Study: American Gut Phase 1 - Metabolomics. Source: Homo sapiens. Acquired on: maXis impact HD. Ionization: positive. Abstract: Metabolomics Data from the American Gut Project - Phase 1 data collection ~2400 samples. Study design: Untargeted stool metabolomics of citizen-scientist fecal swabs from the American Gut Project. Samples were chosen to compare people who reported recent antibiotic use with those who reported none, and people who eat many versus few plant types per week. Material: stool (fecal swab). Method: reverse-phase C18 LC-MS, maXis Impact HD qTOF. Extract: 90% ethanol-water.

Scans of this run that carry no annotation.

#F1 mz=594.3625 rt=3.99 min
<peaks>
    80.0521, 23
    87.0461, 8
    88.0536, 7
    89.0584, 100
    91.0726, 7
    102.0683, 24
    124.0772, 34
    133.0845, 67
    146.0944, 8
    155.0948, 15
    161.1124, 8
    166.0863, 11
    177.0560, 8
    177.1108, 51
    178.1099, 11
    188.1035, 12
    190.1198, 24
    199.1244, 36
    221.1372, 15
    232.1254, 7
    243.1487, 10
    265.1331, 7
    265.1742, 8
    319.6740, 7
    331.1754, 7
    435.2074, 8
    591.2852, 18
    592.6906, 8
</peaks>

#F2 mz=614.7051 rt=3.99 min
<peaks>
    87.0426, 18
    89.0581, 70
    102.0670, 27
    124.0800, 34
    133.0845, 100
    144.0759, 16
    146.0934, 17
    155.0968, 15
    166.0882, 11
    177.1089, 47
    188.1030, 26
    199.1246, 16
    210.1172, 16
    221.1354, 27
    232.1286, 11
    246.9236, 13
    254.1393, 22
    265.1595, 19
    266.1659, 15
    373.1097, 9
    417.7585, 9
    441.2679, 10
    443.1607, 9
    594.8735, 11
    595.3157, 10
    609.3599, 11
    612.7000, 16
    614.7015, 25
</peaks>

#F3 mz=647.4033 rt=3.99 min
<peaks>
    89.0573, 14
    133.0873, 7
    177.1072, 5
    215.0712, 5
    215.1265, 100
    216.1270, 13
    232.1262, 4
    259.1558, 10
    303.1847, 10
    304.2117, 4
    341.8897, 5
    347.2107, 7
    349.2158, 5
    417.2509, 4
    533.6638, 4
    566.3157, 6
    611.3624, 19
    628.6714, 8
    629.3730, 22
    630.3795, 10
    644.0126, 12
    645.6879, 11
    647.4030, 44
</peaks>

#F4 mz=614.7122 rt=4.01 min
<peaks>
    89.0581, 81
    102.0669, 25
    102.1090, 11
    103.0379, 21
    124.0793, 12
    133.0854, 100
    144.0724, 14
    155.0970, 16
    177.0838, 10
    177.1104, 64
    185.1161, 11
    188.1027, 26
    199.1262, 32
    217.0997, 12
    221.1379, 71
    252.1435, 13
    252.1669, 20
    254.1390, 22
    265.1617, 13
    279.8412, 10
    298.1656, 16
    309.1864, 17
    319.0098, 9
    353.1901, 12
    373.0988, 10
    559.1971, 11
    605.3612, 10
    607.0288, 11
</peaks>

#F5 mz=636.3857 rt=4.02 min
<peaks>
    81.0668, 10
    87.0424, 20
    89.0584, 46
    91.0752, 10
    131.0685, 10
    133.0846, 100
    155.0969, 39
    166.0839, 11
    177.1104, 78
    199.1254, 26
    212.1244, 12
    221.1393, 45
    225.0022, 10
    232.1319, 24
    235.1263, 12
    263.1522, 14
    272.1645, 10
    274.1748, 12
    305.1916, 16
    393.1751, 11
    398.2134, 12
    432.3493, 11
    439.2424, 11
    471.1852, 11
    555.0955, 12
    601.3790, 11
    633.0632, 11
    634.0324, 10
</peaks>

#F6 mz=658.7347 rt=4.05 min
<peaks>
    87.0487, 10
    89.0574, 30
    95.0451, 11
    127.0348, 10
    133.0849, 100
    134.0890, 13
    142.0343, 16
    144.0775, 12
    146.0921, 38
    155.0970, 10
    166.0930, 12
    177.0873, 11
    177.1072, 15
    199.1242, 27
    218.1191, 15
    221.1370, 20
    230.1571, 11
    233.7878, 12
    239.1207, 20
    259.1538, 16
    265.1657, 13
    270.8355, 11
    314.8630, 10
    327.0502, 13
    348.2187, 15
    414.2785, 13
    461.2731, 12
    651.3682, 11
</peaks>

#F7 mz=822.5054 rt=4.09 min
<peaks>
    91.0668, 8
    93.0685, 8
    133.0817, 18
    173.1323, 8
    199.1401, 8
    215.1258, 53
    216.1269, 10
    221.1389, 15
    246.9493, 7
    259.1466, 11
    303.1865, 11
    308.1786, 8
    309.1635, 8
    321.2301, 8
    394.2540, 9
    395.4187, 8
    527.3121, 7
    534.2759, 7
    589.7935, 7
    655.0177, 8
    687.1804, 10
    786.0168, 9
    794.2365, 8
    796.3995, 8
    806.3203, 8
    807.4722, 8
    818.9827, 9
    822.5107, 100
</peaks>

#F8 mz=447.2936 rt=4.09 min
<peaks>
    87.0434, 4
    121.0637, 3
    124.0780, 5
    133.0828, 10
    135.0820, 3
    136.0477, 3
    145.0976, 3
    149.0238, 6
    150.1005, 3
    159.0404, 2
    165.0529, 2
    169.1206, 3
    170.1198, 3
    189.9060, 4
    192.1794, 3
    213.1253, 3
    213.1663, 3
    238.0790, 2
    247.2400, 2
    255.1337, 4
    325.1708, 3
    344.0772, 3
    375.0736, 3
    389.2541, 3
    412.9434, 3
    428.3167, 6
    430.1154, 3
    447.2922, 100
</peaks>

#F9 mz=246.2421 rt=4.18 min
<peaks>
    106.0850, 11
    107.0558, 5
    124.0870, 21
    140.9600, 7
    174.9878, 6
    191.1207, 10
    208.8913, 7
    209.0777, 6
    213.0363, 6
    216.9627, 5
    228.2216, 7
    229.1744, 7
    237.0859, 6
    246.2393, 100
</peaks>

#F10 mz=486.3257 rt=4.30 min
<peaks>
    124.0809, 5
    133.0845, 15
    135.0858, 4
    143.1051, 100
    161.1348, 4
    469.2989, 24
    470.3027, 7
    486.3249, 34
</peaks>

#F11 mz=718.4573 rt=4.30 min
<peaks>
    80.0531, 10
    89.0595, 16
    133.0843, 47
    144.0774, 13
    146.0923, 12
    168.1066, 11
    177.1094, 21
    188.0966, 10
    199.1333, 30
    207.1843, 17
    210.1110, 14
    210.8772, 12
    243.1514, 11
    287.1613, 12
    305.1379, 12
    435.3290, 13
    562.7137, 12
    601.0018, 12
    604.3500, 10
    630.9187, 11
    658.3742, 11
    681.7210, 12
    683.4247, 11
    698.0632, 16
    714.4093, 12
    715.9267, 13
    716.2192, 24
    718.4623, 100
</peaks>

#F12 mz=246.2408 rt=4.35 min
<peaks>
    87.9527, 3
    106.0848, 5
    107.0709, 3
    124.0844, 22
    165.1115, 4
    202.0833, 4
    217.0149, 3
    226.2165, 4
    227.0230, 3
    246.2393, 100
</peaks>

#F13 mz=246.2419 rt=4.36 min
<peaks>
    124.0802, 4
    147.1123, 3
    155.0846, 4
    164.9888, 4
    165.1117, 6
    228.1652, 4
    228.2316, 11
    229.2354, 9
    244.1374, 4
    246.2404, 100
</peaks>

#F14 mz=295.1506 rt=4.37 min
<peaks>
    80.9487, 4
    84.0798, 5
    96.0854, 6
    99.0794, 7
    136.1194, 4
    153.1255, 9
    157.0831, 6
    175.1134, 5
    175.1467, 4
    215.1255, 8
    217.1324, 5
    235.0663, 5
    235.1046, 5
    235.1216, 8
    236.1030, 5
    237.9557, 5
    250.0183, 6
    261.1447, 4
    266.0648, 6
    273.0792, 5
    276.6925, 6
    279.1933, 4
    295.1492, 100
</peaks>

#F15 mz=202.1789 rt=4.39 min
<peaks>
    174.1825, 27
    182.9671, 6
    184.1689, 14
    202.1772, 100
</peaks>

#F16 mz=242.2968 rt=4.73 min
<peaks>
    99.0604, 32
    123.0787, 30
    139.1098, 19
    142.1552, 100
    147.1176, 20
    187.1421, 21
    201.0508, 32
    209.1556, 48
</peaks>

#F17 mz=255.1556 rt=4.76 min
<peaks>
    89.0565, 6
    143.9736, 5
    158.9955, 4
    164.0830, 7
    232.1250, 4
    235.1132, 6
    236.2324, 3
    239.1455, 11
    255.1535, 100
</peaks>

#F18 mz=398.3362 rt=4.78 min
<peaks>
    105.0288, 2
    116.9574, 2
    118.9925, 2
    125.9229, 2
    155.0797, 2
    169.0896, 2
    205.9936, 2
    228.1431, 2
    228.1985, 2
    243.0042, 2
    249.0439, 2
    255.2150, 2
    264.0750, 1
    281.2344, 1
    289.1575, 1
    292.9436, 1
    321.2390, 2
    322.0719, 1
    337.1700, 2
    340.0579, 1
    366.0065, 2
    368.2481, 2
    377.0021, 2
    396.1691, 2
    396.2760, 2
    396.3317, 3
    396.6535, 2
    398.3384, 100
</peaks>

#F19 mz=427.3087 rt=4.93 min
<peaks>
    171.1368, 100
    172.1409, 16
    409.2803, 16
</peaks>

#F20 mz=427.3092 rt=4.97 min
<peaks>
    171.1366, 100
    172.1398, 9
    409.2777, 14
    410.2857, 6
</peaks>

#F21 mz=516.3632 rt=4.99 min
<peaks>
    133.0839, 5
    171.1368, 100
    172.1402, 11
    497.3310, 23
    498.3351, 5
    514.3586, 26
</peaks>

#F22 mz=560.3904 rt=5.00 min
<peaks>
    89.0584, 6
    133.0844, 6
    171.1368, 100
    172.1398, 10
    541.3581, 31
    542.3602, 8
    558.3850, 63
</peaks>

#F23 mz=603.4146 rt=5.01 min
<peaks>
    89.0589, 6
    133.0845, 5
    171.1368, 100
    172.1405, 11
    585.3853, 17
    586.3871, 5
    603.4149, 19
</peaks>

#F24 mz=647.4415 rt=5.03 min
<peaks>
    89.0583, 5
    133.0854, 7
    171.1366, 100
    172.1401, 11
    629.4105, 18
    630.4150, 6
    647.4423, 33
</peaks>

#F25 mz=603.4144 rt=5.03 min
<peaks>
    89.0585, 5
    133.0839, 6
    171.1367, 100
    172.1400, 10
    585.3849, 16
    586.3884, 5
    603.4144, 16
</peaks>

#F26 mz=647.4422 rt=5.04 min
<peaks>
    89.0587, 5
    133.0850, 7
    171.1368, 100
    172.1399, 11
    629.4110, 20
    630.4113, 7
    647.4414, 33
</peaks>

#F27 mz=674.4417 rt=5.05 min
<peaks>
    89.0590, 7
    133.0842, 10
    171.1363, 100
    172.1408, 11
    177.1106, 5
    674.4366, 4
</peaks>

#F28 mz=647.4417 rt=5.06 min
<peaks>
    89.0589, 7
    133.0841, 7
    171.1369, 100
    172.1412, 13
    629.4119, 13
    630.4130, 6
    647.4435, 21
</peaks>

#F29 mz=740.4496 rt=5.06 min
<peaks>
    171.1371, 6
    172.1398, 3
    595.3327, 2
    737.4997, 3
    740.4508, 100
</peaks>

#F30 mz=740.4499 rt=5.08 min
<peaks>
    171.1361, 6
    172.1398, 4
    595.3250, 3
    596.3325, 1
    736.4963, 2
    740.4494, 100
</peaks>

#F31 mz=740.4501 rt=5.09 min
<peaks>
    89.0642, 1
    171.1348, 4
    343.1296, 2
    595.3325, 4
    736.4934, 2
    737.4988, 1
    740.4510, 100
</peaks>

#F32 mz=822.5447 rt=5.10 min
<peaks>
    89.0593, 7
    133.0843, 9
    171.1371, 100
    172.1405, 13
    822.5421, 54
</peaks>

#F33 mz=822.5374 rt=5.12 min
<peaks>
    89.0574, 9
    133.0842, 5
    171.1362, 70
    172.1384, 6
    177.1117, 6
    805.5143, 5
    806.5168, 6
    807.5230, 4
    822.5425, 100
</peaks>

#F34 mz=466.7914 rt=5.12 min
<peaks>
    89.0597, 17
    131.0831, 6
    141.1274, 4
    159.1121, 4
    161.0631, 4
    171.1360, 100
    171.1650, 7
    172.1425, 7
    177.1156, 7
    178.1091, 5
    188.1086, 5
    195.1226, 5
    207.1319, 4
    229.1436, 4
    251.1510, 5
    297.1151, 5
    298.1739, 4
    320.1347, 6
    326.1996, 4
    347.1797, 10
    373.1314, 6
    382.2785, 4
    387.2393, 6
    397.7387, 6
    407.2052, 19
    414.1469, 7
    449.2758, 5
    458.2795, 8
</peaks>

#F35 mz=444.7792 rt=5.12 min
<peaks>
    87.0443, 5
    89.0569, 7
    132.0734, 4
    133.0843, 23
    146.9960, 5
    166.0849, 6
    171.1364, 100
    172.1407, 18
    177.1093, 9
    189.1668, 6
    193.0596, 5
    199.1212, 5
    203.0060, 5
    205.1537, 4
    225.0658, 5
    247.2437, 4
    271.1594, 6
    284.1935, 5
    315.1516, 4
    347.2409, 5
    354.1643, 4
    374.2185, 7
    429.1111, 7
    436.7738, 6
    442.8036, 5
    444.7776, 7
</peaks>

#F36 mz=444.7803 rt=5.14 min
<peaks>
    86.0941, 7
    117.0940, 9
    127.1091, 13
    129.0675, 7
    132.0757, 10
    133.0819, 12
    171.1365, 100
    215.1604, 7
    221.1352, 13
    232.1299, 7
    233.0630, 6
    251.1563, 9
    299.1752, 8
    335.0276, 6
    357.1439, 6
    359.0742, 6
    369.1432, 6
    369.1734, 5
    369.2325, 8
    383.1707, 6
    383.2256, 7
    385.0903, 5
    395.1693, 6
    398.1689, 8
    420.1082, 8
    421.8837, 6
    441.0962, 9
    443.2087, 12
</peaks>

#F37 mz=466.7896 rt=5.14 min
<peaks>
    89.0619, 6
    95.0473, 7
    111.0791, 7
    115.0726, 6
    119.0873, 8
    127.1111, 13
    133.0855, 19
    166.0876, 13
    171.1367, 100
    172.1195, 9
    172.1346, 13
    177.1074, 13
    181.0676, 8
    205.7803, 12
    241.1814, 6
    265.1705, 8
    273.1658, 8
    298.1654, 8
    337.1231, 7
    347.1537, 7
    355.1125, 7
    373.1338, 10
    391.1338, 7
    395.7083, 7
    396.6874, 7
    407.2029, 9
    409.1693, 7
    423.1837, 10
</peaks>

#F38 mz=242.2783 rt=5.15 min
<peaks>
    81.0680, 74
    113.1291, 52
    125.0939, 46
    142.1626, 61
    178.0516, 59
    181.1504, 100
    223.0299, 39
</peaks>

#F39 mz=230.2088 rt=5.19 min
<peaks>
    133.0999, 10
    169.1597, 6
    202.2140, 45
    206.9538, 7
    207.0139, 7
    212.2016, 22
    230.2074, 100
</peaks>

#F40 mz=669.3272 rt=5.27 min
<peaks>
    87.0440, 5
    89.0585, 6
    113.9636, 7
    116.0848, 8
    133.0836, 5
    181.0963, 6
    199.1745, 6
    259.1730, 7
    295.1635, 8
    321.1424, 12
    340.1881, 5
    343.1330, 17
    357.1486, 100
    358.1451, 13
    359.1433, 13
    390.2188, 5
    392.1637, 5
    401.2564, 6
    423.1878, 6
    438.2343, 8
    445.1264, 7
    489.3428, 7
    490.9388, 7
    571.3376, 6
    590.3547, 7
    599.3004, 9
    645.0383, 6
    649.3080, 6
</peaks>

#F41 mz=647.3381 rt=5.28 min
<peaks>
    146.1048, 8
    161.1133, 7
    169.0863, 7
    173.0214, 7
    211.0377, 12
    225.0067, 14
    226.9981, 12
    229.2028, 8
    237.1386, 8
    273.1791, 9
    335.1645, 100
    342.2223, 8
    352.7743, 8
    353.1663, 10
    373.2049, 8
    376.1799, 9
    468.3570, 8
    514.1791, 7
    527.2926, 9
    589.8845, 7
    604.2850, 11
    630.3244, 7
    632.5730, 11
    644.0163, 8
    644.9941, 9
    645.3032, 11
    645.3474, 8
    645.4165, 20
</peaks>

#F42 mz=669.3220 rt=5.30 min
<peaks>
    117.0878, 10
    120.0912, 10
    133.0791, 11
    135.1094, 7
    177.1131, 9
    199.1314, 21
    205.1063, 12
    207.1219, 8
    230.8698, 8
    277.1154, 12
    323.2658, 8
    326.1325, 8
    329.2151, 12
    337.1674, 8
    343.1288, 14
    343.2138, 8
    357.0500, 9
    357.1465, 100
    358.1443, 32
    367.2160, 8
    481.2206, 8
    489.2404, 12
    541.2838, 9
    571.3536, 11
    572.3450, 13
    573.3433, 8
    610.0031, 9
    630.8799, 9
</peaks>

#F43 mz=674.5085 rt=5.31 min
<peaks>
    83.0517, 18
    102.0627, 24
    131.0658, 13
    144.0702, 14
    166.0975, 24
    169.0299, 19
    243.1718, 15
    262.9986, 15
    287.1751, 13
    291.2220, 16
    298.1753, 18
    324.1944, 15
    349.2045, 17
    357.1452, 48
    358.1049, 22
    358.1493, 13
    359.1305, 41
    393.1617, 13
    406.1744, 13
    473.2209, 13
    477.2453, 13
    572.1855, 14
    589.3599, 16
    637.9960, 15
    657.5163, 19
    664.8958, 15
    671.3464, 15
    674.5131, 100
</peaks>

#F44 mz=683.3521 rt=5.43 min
<peaks>
    85.0631, 10
    89.0555, 16
    157.0657, 11
    184.1142, 13
    215.1237, 10
    247.1521, 9
    282.0120, 11
    323.2516, 11
    332.1036, 10
    335.1747, 10
    337.1505, 13
    357.1460, 100
    357.2590, 9
    358.1480, 26
    359.1657, 16
    371.1636, 55
    372.1613, 18
    373.1617, 9
    387.7527, 11
    391.1393, 10
    410.7290, 9
    447.3739, 11
    579.3079, 9
    637.4172, 10
    679.4473, 14
    680.3934, 10
    681.3032, 15
    683.3422, 18
</peaks>

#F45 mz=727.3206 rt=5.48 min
<peaks>
    119.0840, 18
    121.0984, 11
    137.1228, 11
    139.0783, 11
    169.0956, 17
    181.0983, 11
    183.1121, 13
    185.0697, 18
    192.1095, 11
    225.1650, 17
    237.1211, 12
    243.0789, 11
    296.1763, 11
    323.2544, 22
    346.1958, 12
    486.2789, 11
    487.2280, 13
    545.2826, 10
    607.2753, 19
    627.3515, 13
    665.3217, 11
    667.3029, 52
    667.4559, 11
    668.2940, 11
    683.3489, 22
    721.7541, 11
    725.3336, 58
    727.3130, 100
</peaks>

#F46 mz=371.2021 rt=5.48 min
<peaks>
    104.0440, 4
    133.0903, 4
    159.1100, 5
    168.0950, 5
    186.0377, 8
    213.1606, 5
    228.0666, 7
    237.1486, 6
    249.1922, 5
    252.0937, 7
    295.2191, 11
    327.1995, 7
    328.8750, 4
    329.2106, 5
    330.1643, 5
    369.2056, 5
    371.2023, 100
</peaks>

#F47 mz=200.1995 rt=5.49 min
<peaks>
    107.0480, 5
    145.1303, 7
    158.9631, 11
    159.1035, 6
    200.1987, 100
</peaks>

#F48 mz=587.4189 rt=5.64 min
<peaks>
    89.0586, 5
    133.0845, 5
    199.1681, 100
    200.1717, 12
    569.3881, 21
    570.3923, 8
    587.4185, 20
</peaks>

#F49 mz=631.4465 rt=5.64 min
<peaks>
    89.0590, 6
    133.0846, 5
    199.1682, 100
    200.1714, 12
    613.4162, 14
    614.4190, 6
    631.4455, 21
</peaks>

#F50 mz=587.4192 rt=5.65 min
<peaks>
    89.0588, 5
    133.0842, 5
    199.1680, 100
    200.1714, 12
    569.3887, 17
    570.3942, 5
    587.4213, 13
</peaks>

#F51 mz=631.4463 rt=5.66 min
<peaks>
    89.0587, 4
    133.0845, 6
    199.1682, 100
    200.1714, 14
    613.4143, 15
    614.4180, 5
    631.4445, 16
</peaks>
